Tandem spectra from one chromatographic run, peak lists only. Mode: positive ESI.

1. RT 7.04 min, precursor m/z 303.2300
127.1345 (32), 135.0745 (84), 137.0956 (27), 149.1433 (39), 163.1438 (27), 177.1606 (82), 187.1244 (28), 189.2035 (27), 195.2362 (268), 215.1993 (40), 217.2130 (30), 229.2130 (36), 233.1562 (47), 243.2400 (89), 245.1693 (135), 247.1897 (54), 257.3051 (163), 261.2617 (41), 267.2128 (72), 275.3316 (130), 285.1902 (999), 286.1025 (36)

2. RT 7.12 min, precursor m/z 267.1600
123.0388 (281), 137.1778 (63), 139.1051 (68), 161.1338 (76), 165.1630 (71), 169.0560 (515), 179.1426 (144), 183.1517 (265), 193.1737 (120), 195.1622 (105), 197.1269 (85), 203.0244 (145), 207.1319 (171), 209.1554 (234), 211.1685 (154), 221.1145 (191), 223.2276 (74), 225.0278 (229), 231.0926 (226), 235.2054 (98), 239.2582 (65), 249.1416 (999)

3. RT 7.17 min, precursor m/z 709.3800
481.2107 (174), 507.3038 (107), 579.4857 (165), 591.3623 (110), 593.2668 (99), 623.5774 (151), 624.4111 (101), 625.3070 (103), 646.3891 (113), 647.4032 (114), 648.2556 (153), 649.4911 (449), 651.4738 (556), 653.3353 (617), 663.5289 (103), 665.3996 (373), 666.2951 (134), 673.2814 (243), 677.4933 (124), 690.6223 (228), 691.4788 (999), 692.5378 (606)

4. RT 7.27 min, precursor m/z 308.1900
102.1354 (35), 129.0997 (100), 154.1839 (13), 171.0611 (144), 176.1043 (226), 194.2364 (17), 208.2565 (12), 209.2473 (16), 218.1769 (165), 267.1270 (999), 272.3163 (23), 285.1216 (163), 289.2988 (34), 290.2035 (292), 291.1787 (32)

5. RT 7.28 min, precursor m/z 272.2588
95.0855 (128), 97.1011 (43), 109.1015 (85), 111.0443 (20), 111.1169 (45), 123.1172 (65), 137.1328 (32), 151.1479 (14), 161.1324 (16), 167.1078 (32), 173.1333 (17), 175.1484 (21), 176.1513 (12), 193.1960 (17), 211.2061 (130), 215.1804 (30), 216.1839 (13), 244.2641 (160), 254.2485 (362), 255.1243 (23), 255.2325 (907), 272.2613 (999)

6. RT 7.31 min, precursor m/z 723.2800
245.1584 (16), 301.0781 (11), 310.9897 (23), 367.0521 (238), 423.0928 (80), 437.1530 (203), 611.1794 (40), 665.2293 (16), 667.2497 (999), 705.5030 (105), 706.5094 (56)

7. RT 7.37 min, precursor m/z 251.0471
109.1010 (51), 113.1522 (50), 123.1035 (293), 125.1651 (46), 127.1687 (55), 137.1096 (62), 152.2006 (44), 167.1919 (41), 173.1471 (43), 175.1973 (98), 177.1752 (55), 181.1954 (55), 189.1806 (50), 191.1109 (298), 193.1916 (318), 205.1960 (183), 207.1343 (130), 209.2211 (428), 215.2231 (261), 219.1620 (68), 223.2082 (76), 233.2294 (999)

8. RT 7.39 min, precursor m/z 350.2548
115.1065 (31), 143.0957 (58), 144.0829 (59), 171.1325 (999), 189.2335 (17), 218.1304 (914), 332.2692 (56), 333.2539 (42)

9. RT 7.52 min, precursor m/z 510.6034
133.0844 (60), 134.0907 (41), 136.1064 (18), 149.0793 (11), 150.0857 (26), 162.1111 (98), 163.1173 (484), 164.1235 (317), 173.0790 (11), 184.0739 (14), 190.0837 (20), 191.0902 (421), 191.1119 (18), 192.0963 (999), 192.1176 (21), 193.1024 (371), 209.1229 (33), 210.1292 (751), 211.1339 (25), 492.5977 (10), 510.6047 (18)

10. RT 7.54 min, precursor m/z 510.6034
133.1732 (15), 134.0357 (13), 149.0267 (12), 150.0760 (27), 162.0742 (47), 163.1096 (121), 164.0756 (34), 184.1481 (11), 190.1068 (11), 191.1103 (163), 192.1151 (371), 193.1093 (138), 209.1954 (69), 210.1212 (999), 211.0902 (68), 450.0868 (11), 462.6573 (31), 463.6614 (250), 493.4457 (68)

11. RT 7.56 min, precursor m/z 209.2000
110.9334 (19), 113.1121 (29), 121.1275 (27), 123.1030 (42), 124.1061 (14), 135.0730 (50), 139.1454 (203), 145.0758 (16), 149.0731 (438), 150.0525 (25), 151.0551 (83), 152.1840 (131), 153.1717 (101), 163.2122 (67), 165.1776 (23), 166.1171 (53), 167.0421 (383), 173.1803 (21), 181.2259 (54), 189.9396 (16), 191.1076 (999), 192.0768 (110)

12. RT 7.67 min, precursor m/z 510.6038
133.0845 (55), 134.0907 (47), 136.1062 (15), 149.0794 (13), 150.0858 (26), 162.1112 (92), 163.1174 (496), 164.1235 (324), 173.0793 (11), 190.0840 (19), 191.0903 (426), 191.1122 (21), 192.0964 (999), 192.1178 (18), 192.1228 (19), 193.1024 (364), 209.1231 (34), 210.1293 (752), 211.1340 (27), 255.2328 (28), 510.6056 (15)

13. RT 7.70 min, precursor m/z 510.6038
133.0248 (20), 134.1109 (13), 149.0535 (13), 150.1435 (27), 151.0099 (11), 162.1829 (34), 163.0820 (132), 164.1677 (32), 191.0859 (163), 192.0715 (352), 193.0524 (139), 209.2078 (48), 210.0721 (999), 211.0446 (68), 389.4791 (20), 450.2049 (12), 490.5175 (28), 492.5892 (643), 493.4043 (102)

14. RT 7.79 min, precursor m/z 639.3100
337.0251 (32), 338.0288 (33), 339.0291 (23), 393.0880 (55), 394.0912 (85), 395.0928 (70), 470.1217 (24), 471.1242 (26), 525.1801 (31), 526.1851 (176), 527.1876 (299), 581.2450 (26), 582.2482 (285), 583.2507 (999), 639.3143 (146)

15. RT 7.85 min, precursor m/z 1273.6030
110.0777 (32), 133.1035 (25), 134.9323 (28), 152.9467 (24), 337.0251 (44), 338.9058 (26), 393.0891 (120), 468.6535 (34), 469.0984 (45), 525.1789 (316), 526.1708 (38), 566.4452 (25), 581.2448 (999), 637.3062 (236), 722.1591 (28), 874.9174 (29), 914.0479 (30), 920.3450 (30), 949.7792 (29), 1005.0637 (31), 1026.2261 (31), 1061.2703 (30)

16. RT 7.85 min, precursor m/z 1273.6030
469.0890 (16), 525.1513 (121), 581.2000 (369), 637.2715 (999), 637.9539 (23)

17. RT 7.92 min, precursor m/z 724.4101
366.2686 (197), 387.0291 (128), 394.2607 (245), 418.2197 (215), 425.6902 (259), 482.6624 (204), 506.3923 (126), 525.0655 (148), 611.3635 (176), 637.3921 (403), 638.4226 (999), 648.1459 (259), 659.3253 (205), 660.5677 (131), 669.3606 (250), 674.6483 (201), 680.5691 (189), 681.3834 (157), 685.9904 (216), 689.8651 (162), 690.6048 (297), 706.5739 (908)

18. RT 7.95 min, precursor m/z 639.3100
337.0256 (27), 338.0275 (26), 339.0289 (23), 393.0870 (49), 394.0910 (76), 395.0925 (69), 470.1180 (21), 471.1244 (31), 525.1753 (20), 526.1844 (147), 527.1871 (308), 581.2444 (14), 582.2479 (244), 583.2502 (999), 639.3134 (145)

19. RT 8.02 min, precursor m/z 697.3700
469.1659 (14), 573.0760 (10), 595.0724 (16), 609.4367 (10), 626.0178 (126), 637.3131 (999), 638.3983 (86), 639.4582 (25), 653.4222 (11), 659.3311 (117), 660.3246 (31), 661.2904 (17), 667.3177 (17), 674.4664 (12), 679.4303 (52), 680.5342 (26), 688.9127 (99)

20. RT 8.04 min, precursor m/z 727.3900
127.8346 (13), 170.1527 (12), 205.0726 (13), 238.1506 (15), 266.1610 (13), 369.1845 (102), 394.0956 (12), 412.8186 (13), 525.1616 (31), 557.2155 (37), 613.2711 (322), 669.3344 (999), 670.3409 (25), 727.3873 (427)

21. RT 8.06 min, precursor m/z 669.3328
181.0267 (213), 189.0319 (36), 227.0477 (35), 231.0787 (14), 241.0634 (15), 245.0947 (81), 257.0581 (18), 283.1103 (129), 297.1262 (19), 313.1211 (322), 327.1367 (17), 339.1731 (28), 353.1888 (27), 369.1840 (999), 370.1870 (32), 383.1997 (32), 501.1457 (44), 557.2081 (521), 558.2090 (23), 613.2712 (811), 614.2781 (36), 669.3345 (311)

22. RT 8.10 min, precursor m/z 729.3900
209.8400 (40), 227.1392 (36), 268.7390 (33), 309.1247 (41), 313.1194 (82), 360.7995 (35), 369.1830 (299), 370.1866 (188), 397.8559 (35), 529.4946 (41), 557.1987 (89), 558.2142 (159), 559.2129 (69), 578.8011 (39), 613.2709 (223), 614.2751 (761), 615.0352 (37), 615.2787 (308), 669.3374 (109), 670.3369 (999), 671.3412 (546), 678.3905 (34)

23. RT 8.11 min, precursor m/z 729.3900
669.4316 (182), 670.4073 (999), 671.3665 (172)

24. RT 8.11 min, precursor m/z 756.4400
92.9980 (27), 134.8539 (24), 188.7887 (28), 193.9846 (23), 242.0756 (27), 337.7766 (27), 369.1843 (172), 449.2542 (29), 483.2032 (23), 557.1982 (51), 613.2714 (437), 660.2722 (30), 669.3337 (999), 756.4362 (142)

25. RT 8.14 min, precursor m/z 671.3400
181.0266 (242), 182.0299 (54), 189.0318 (42), 227.0476 (32), 245.0947 (76), 246.0979 (41), 283.1102 (102), 284.1134 (86), 313.1210 (243), 314.1244 (215), 315.1268 (52), 369.1840 (645), 370.1871 (875), 371.1897 (278), 502.1493 (39), 557.2084 (144), 558.2118 (542), 559.2142 (284), 613.2700 (119), 614.2746 (999), 615.2770 (588), 671.3403 (342)

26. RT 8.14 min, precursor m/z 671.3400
369.2286 (40), 370.2024 (49), 371.1946 (11), 557.2974 (17), 558.2203 (50), 559.1770 (19), 613.5952 (200), 614.3530 (999), 615.2042 (313)

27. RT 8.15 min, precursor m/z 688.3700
109.9194 (122), 133.0855 (200), 143.0189 (123), 151.1452 (126), 157.1504 (150), 184.0735 (999), 216.1819 (117), 260.0710 (156), 391.9992 (124), 432.0739 (111), 468.0832 (159), 530.8424 (133), 654.3831 (145)

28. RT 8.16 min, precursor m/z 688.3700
184.0656 (14), 471.2386 (11), 628.1111 (17), 629.4316 (16), 645.5389 (19), 653.6387 (13), 670.4501 (67), 671.3794 (999)

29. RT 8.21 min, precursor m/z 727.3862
98.1319 (61), 112.9429 (57), 122.9893 (47), 135.1601 (47), 162.9618 (53), 199.9763 (49), 266.2083 (48), 310.2685 (53), 369.1841 (274), 432.0714 (57), 452.5406 (51), 465.8100 (49), 492.0543 (49), 557.2193 (145), 613.2717 (939), 633.9902 (57), 637.5638 (51), 669.3339 (999)

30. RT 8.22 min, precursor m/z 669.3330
175.0163 (13), 181.0268 (167), 189.0320 (27), 227.0482 (26), 231.0788 (11), 241.0638 (12), 245.0950 (71), 257.0585 (15), 283.1105 (108), 295.1111 (13), 297.1274 (14), 313.1214 (299), 327.1375 (11), 339.1736 (31), 353.1893 (28), 369.1844 (999), 383.2003 (30), 501.1460 (40), 557.2086 (540), 613.2718 (984), 669.3353 (438)

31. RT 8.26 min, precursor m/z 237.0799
95.1130 (48), 104.0630 (77), 105.0398 (25), 121.1357 (46), 123.0848 (73), 130.9703 (17), 135.0734 (74), 137.1259 (40), 155.0601 (20), 163.1573 (47), 169.1752 (33), 177.0831 (47), 179.1713 (53), 181.0909 (26), 191.1595 (55), 193.2043 (14), 195.2310 (60), 201.2388 (25), 207.1028 (19), 209.2507 (56), 219.1624 (999), 220.1385 (18)

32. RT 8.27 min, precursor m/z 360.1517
116.1099 (72), 123.1142 (31), 133.0920 (83), 150.1857 (159), 191.1241 (33), 251.1644 (41), 255.1950 (43), 281.0858 (32), 283.2696 (28), 287.1974 (44), 289.8985 (36), 297.2179 (45), 300.1571 (37), 304.7818 (31), 311.1099 (667), 314.2505 (58), 315.1181 (35), 317.1082 (40), 327.1404 (46), 328.2954 (58), 341.3757 (52), 343.1803 (999)

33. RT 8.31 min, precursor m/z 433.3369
133.0846 (25), 133.1086 (88), 134.0907 (36), 136.1063 (37), 162.1111 (184), 163.0955 (42), 163.1173 (648), 164.1013 (42), 173.0795 (20), 174.0857 (17), 190.1061 (38), 191.0898 (13), 191.1123 (79), 192.0964 (42), 204.0996 (57), 205.1058 (999), 206.1119 (949), 223.1387 (624), 372.3104 (59), 373.3164 (232), 414.3205 (23), 415.3298 (34)

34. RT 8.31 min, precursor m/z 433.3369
133.1068 (23), 163.1366 (21), 166.0930 (10), 204.1661 (15), 205.1337 (136), 206.1329 (116), 223.1413 (999), 372.4017 (57), 373.3482 (147), 400.3771 (223), 401.3413 (625), 414.3633 (96), 415.4001 (193), 416.3147 (10), 433.3380 (16)

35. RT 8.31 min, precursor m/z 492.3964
90.9869 (266), 93.0470 (284), 110.1035 (283), 112.1056 (291), 127.1379 (340), 140.9296 (296), 165.9997 (277), 174.9351 (313), 178.8435 (333), 226.2195 (283), 265.8984 (369), 422.4590 (307), 433.2740 (999)

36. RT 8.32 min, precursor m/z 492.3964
282.3207 (110), 362.3142 (222), 377.0655 (133), 404.3338 (146), 428.9382 (154), 432.2854 (294), 433.2671 (626), 434.3499 (631), 435.2747 (146), 439.1411 (131), 447.2151 (634), 448.2064 (192), 456.2778 (151), 457.3398 (172), 459.3553 (216), 462.0625 (150), 464.1535 (134), 473.3988 (610), 474.2701 (999), 475.2564 (696), 483.1852 (179), 483.9326 (409)

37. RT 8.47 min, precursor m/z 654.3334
565.1105 (10), 569.2339 (28), 594.3791 (34), 596.2917 (17), 598.3363 (31), 609.5236 (13), 610.5217 (19), 619.3752 (11), 622.4995 (14), 636.3505 (79), 637.3222 (999)

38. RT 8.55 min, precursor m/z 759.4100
133.0853 (14), 147.0426 (13), 176.8586 (12), 184.0750 (21), 241.0635 (69), 245.0945 (122), 246.1838 (15), 283.2635 (67), 284.2664 (24), 288.7134 (11), 298.0642 (14), 301.1549 (36), 315.1310 (14), 371.2002 (47), 401.2101 (999), 408.6777 (13), 430.7029 (14), 439.5008 (14), 471.5440 (13), 626.9000 (16), 701.3595 (368), 759.4089 (17)

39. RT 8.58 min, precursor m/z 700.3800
241.1555 (18), 245.0677 (23), 371.2352 (10), 401.2064 (999), 556.2065 (10), 571.6745 (18), 615.2950 (11), 640.3359 (15), 641.5675 (20), 642.3776 (24), 643.5933 (15), 644.2810 (116), 645.3617 (66), 656.2618 (11), 667.6790 (10), 668.4662 (22), 682.3140 (147), 683.4841 (368)

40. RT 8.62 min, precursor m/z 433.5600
90.0794 (12), 114.0894 (37), 133.1004 (999), 386.7376 (20), 416.3056 (18)

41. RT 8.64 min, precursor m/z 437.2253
133.0834 (21), 134.0863 (10), 135.0876 (12), 325.0997 (275), 380.1877 (21), 381.1624 (999)

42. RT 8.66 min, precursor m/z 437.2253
377.2400 (27), 379.1988 (16), 380.3541 (19), 381.1919 (999), 391.2882 (11), 419.4030 (69)

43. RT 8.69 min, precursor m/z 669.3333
181.0269 (203), 189.0320 (36), 227.0481 (36), 241.0636 (15), 245.0950 (84), 257.0585 (18), 283.1107 (129), 297.1266 (17), 313.1215 (329), 314.1252 (33), 327.1373 (16), 339.1736 (31), 353.1895 (31), 369.1844 (999), 370.1875 (138), 383.2000 (34), 501.1466 (39), 557.2087 (535), 558.2122 (105), 613.2719 (864), 614.2761 (193), 669.3353 (376)

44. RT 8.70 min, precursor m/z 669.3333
369.2654 (122), 557.2810 (116), 613.2740 (999), 614.0757 (42)

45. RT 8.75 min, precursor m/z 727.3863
313.2229 (44), 401.1149 (43), 459.1920 (44), 537.3644 (77), 540.4237 (46), 551.2604 (40), 555.2969 (39), 569.4992 (42), 633.5913 (65), 637.4393 (51), 642.3600 (138), 661.6928 (84), 667.6855 (110), 669.3577 (999), 683.1755 (105), 684.7123 (43), 690.3651 (40), 691.5094 (63), 695.1348 (56), 701.9330 (81), 710.6107 (65), 717.9474 (51)

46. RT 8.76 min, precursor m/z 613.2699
175.0163 (21), 181.0267 (73), 189.0319 (45), 227.0479 (52), 231.0789 (11), 239.0478 (21), 241.0638 (20), 245.0948 (83), 257.0585 (22), 283.1104 (127), 297.1262 (30), 313.1212 (999), 327.1371 (28), 353.1891 (15), 369.1843 (273), 383.1995 (22), 501.1464 (81), 557.2083 (811), 613.2714 (362)

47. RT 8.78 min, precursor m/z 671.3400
181.0266 (263), 182.0298 (56), 189.0319 (43), 227.0479 (31), 245.0945 (76), 246.0982 (42), 283.1103 (102), 284.1135 (82), 313.1210 (280), 314.1243 (233), 315.1265 (73), 339.1748 (30), 369.1839 (681), 370.1870 (985), 371.1896 (335), 557.2087 (150), 558.2117 (545), 559.2144 (342), 613.2697 (108), 614.2744 (999), 615.2770 (797), 671.3397 (420)

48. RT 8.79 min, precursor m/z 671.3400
369.2339 (44), 370.2060 (53), 371.1845 (16), 557.2178 (16), 558.2231 (51), 559.2115 (30), 613.5781 (183), 614.3618 (999), 615.2086 (508)

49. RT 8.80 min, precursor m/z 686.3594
303.2982 (42), 343.1588 (41), 387.2041 (77), 453.2849 (58), 457.3614 (68), 477.3604 (75), 480.1375 (59), 604.9496 (74), 609.3307 (85), 612.3553 (69), 624.2578 (68), 626.0642 (175), 626.8557 (132), 628.4878 (92), 629.2853 (57), 630.3766 (38), 633.2501 (42), 651.5007 (43), 667.5527 (44), 668.3377 (230), 669.4006 (999), 677.6577 (46)

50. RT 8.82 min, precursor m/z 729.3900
267.0840 (60), 361.1923 (19), 523.4402 (16), 600.4127 (18), 613.5089 (48), 614.3980 (51), 615.3832 (18), 641.5010 (42), 644.2908 (38), 655.3992 (17), 667.5088 (17), 669.3536 (459), 670.4807 (527), 671.3895 (999), 673.2195 (26), 685.5009 (34), 691.6088 (23), 693.4907 (35), 704.5494 (18), 710.7932 (61), 711.5835 (144), 712.6110 (40)

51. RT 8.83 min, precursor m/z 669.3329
175.0159 (13), 181.0266 (190), 189.0315 (36), 227.0474 (34), 231.0791 (14), 239.0477 (13), 241.0638 (15), 245.0945 (80), 257.0580 (15), 283.1102 (122), 295.1103 (16), 297.1268 (16), 313.1210 (326), 327.1373 (15), 339.1729 (30), 353.1891 (29), 369.1838 (999), 383.2000 (35), 501.1459 (41), 557.2077 (586), 613.2709 (964), 669.3342 (393)

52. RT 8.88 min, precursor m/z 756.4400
538.3535 (273), 613.1550 (174), 624.4244 (118), 669.3771 (999), 671.2350 (513), 673.5031 (127), 693.5561 (137), 695.6129 (111), 696.5447 (321), 697.4688 (374), 698.4126 (354), 706.9254 (109), 713.1252 (244), 713.7267 (447), 719.9370 (110), 721.2481 (157), 724.5978 (228), 737.6326 (129), 738.5383 (523), 739.5837 (212), 747.3651 (146), 748.2260 (115)

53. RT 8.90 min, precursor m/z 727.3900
329.0920 (72), 343.2560 (61), 381.2111 (64), 427.0395 (68), 483.5200 (78), 495.5897 (78), 556.4806 (148), 573.5652 (65), 583.1722 (80), 591.6306 (68), 615.3663 (64), 642.3849 (88), 663.9645 (61), 666.4294 (71), 667.4893 (237), 668.5880 (248), 669.4668 (999), 691.5735 (97), 697.7102 (68), 708.3101 (84), 709.5330 (205), 715.6633 (109)

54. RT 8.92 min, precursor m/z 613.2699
175.0159 (19), 181.0266 (84), 189.0318 (52), 195.0421 (10), 227.0475 (49), 231.0784 (15), 239.0474 (23), 241.0634 (16), 245.0944 (82), 257.0582 (24), 283.1100 (122), 297.1257 (26), 313.1208 (999), 327.1368 (28), 353.1880 (15), 369.1837 (292), 383.1990 (14), 501.1456 (80), 557.2075 (807), 613.2707 (368)

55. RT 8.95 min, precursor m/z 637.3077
147.1175 (12), 165.0316 (13), 239.0474 (13), 297.1262 (13), 337.0250 (67), 353.1888 (80), 393.0878 (163), 469.1187 (46), 525.1804 (383), 581.2428 (999), 581.3320 (19)

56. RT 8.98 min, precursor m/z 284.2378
123.1036 (128), 149.1769 (73), 199.1188 (129), 200.1339 (123), 210.2227 (105), 233.1992 (88), 238.2404 (157), 242.1904 (142), 248.1454 (257), 249.2227 (209), 266.2738 (999), 267.1283 (560)

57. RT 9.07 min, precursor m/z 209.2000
82.0321 (14), 111.1498 (24), 113.1434 (50), 123.1136 (27), 125.1538 (17), 129.0771 (16), 135.1802 (83), 139.0737 (178), 145.1587 (22), 149.0857 (474), 151.1541 (94), 153.1920 (59), 163.1415 (61), 167.1094 (393), 177.1674 (41), 181.1801 (112), 189.0870 (15), 191.1262 (999), 193.1832 (14)

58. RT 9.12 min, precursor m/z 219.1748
95.1134 (77), 111.1066 (48), 121.1492 (27), 133.1589 (47), 139.1425 (34), 149.1622 (211), 155.1698 (24), 157.0259 (28), 159.1403 (241), 160.1329 (139), 161.1971 (71), 163.1492 (157), 177.2099 (204), 178.1101 (65), 183.1490 (28), 201.1501 (459), 203.1358 (999), 213.1526 (29), 216.2563 (35)

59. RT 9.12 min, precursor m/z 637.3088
147.1176 (16), 165.0319 (150), 229.0999 (27), 239.0845 (26), 241.0638 (77), 297.1265 (125), 337.0255 (48), 353.1893 (999), 354.1920 (82), 393.0884 (112), 469.1165 (29), 525.1686 (175), 525.2325 (195), 526.1689 (15), 526.2343 (23), 581.2432 (340), 581.2920 (699), 582.2186 (34), 582.2969 (104)

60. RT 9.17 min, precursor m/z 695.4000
353.1883 (67), 525.2200 (15), 581.2803 (176), 637.3436 (999), 695.3956 (425)

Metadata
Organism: Homo sapiens
Instrument: LTQ Velos ETD
Preparation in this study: Modified Folch (MPLEx) extraction of 200 µL CSF; lipids reconstituted in methanol, CSH C18 UPLC, Velos-ETD Orbitrap, positive mode, HCD and CID fragmentation.
Sample: material: cerebrospinal fluid; method: lipidomics LC-MS/MS positive mode; clinical group: reference population (no known metabolic disease)
Dataset: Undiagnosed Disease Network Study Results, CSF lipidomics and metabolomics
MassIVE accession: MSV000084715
